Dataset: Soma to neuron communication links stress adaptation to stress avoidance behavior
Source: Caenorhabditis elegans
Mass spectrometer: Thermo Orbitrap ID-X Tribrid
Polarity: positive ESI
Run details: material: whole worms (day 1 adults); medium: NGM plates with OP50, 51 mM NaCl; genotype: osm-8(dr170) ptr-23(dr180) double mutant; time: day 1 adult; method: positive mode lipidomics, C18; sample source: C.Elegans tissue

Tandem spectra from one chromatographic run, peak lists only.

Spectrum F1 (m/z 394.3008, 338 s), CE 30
strong (>30%): 394.2999
medium (5-30%): 245.9931 237.2924 227.6245 144.6632 92.2511 90.4401

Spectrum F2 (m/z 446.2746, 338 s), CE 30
strong (>30%): 202.4483 97.0653 88.1121 59.0604
medium (5-30%): 80.3914 71.3571

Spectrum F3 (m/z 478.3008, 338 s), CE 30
strong (>30%): 88.1119
weak (<5%): 231.5491 186.2892 181.1192 149.7886 63.7045

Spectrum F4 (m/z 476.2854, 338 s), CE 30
strong (>30%): 402.4110 97.0646 88.1118 74.0967 59.9799 59.0602

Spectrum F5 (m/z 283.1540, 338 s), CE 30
strong (>30%): 283.1534 124.3966 72.9333

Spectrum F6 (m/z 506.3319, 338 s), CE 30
strong (>30%): 450.0516 275.3404 99.0438 97.0646 88.1119 59.0604

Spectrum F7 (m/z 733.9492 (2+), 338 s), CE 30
strong (>30%): 716.4630 715.9606 216.1230 166.1596
medium (5-30%): 1266.7800 1265.7689 1133.7189 367.2588 202.1083 184.0745

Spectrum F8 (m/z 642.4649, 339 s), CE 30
strong (>30%): 642.4642 542.3737 184.0739
medium (5-30%): 502.3403

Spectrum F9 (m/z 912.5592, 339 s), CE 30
strong (>30%): 328.2634
medium (5-30%): 647.0011 184.0733 150.8069

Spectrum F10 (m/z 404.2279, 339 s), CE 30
strong (>30%): 292.9923 269.2460 97.0643 88.1118 52.0701

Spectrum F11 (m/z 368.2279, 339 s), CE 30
strong (>30%): 110.0596 79.9921 73.9551

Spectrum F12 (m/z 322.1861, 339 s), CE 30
strong (>30%): 215.8876 167.8855 152.9175 62.9688
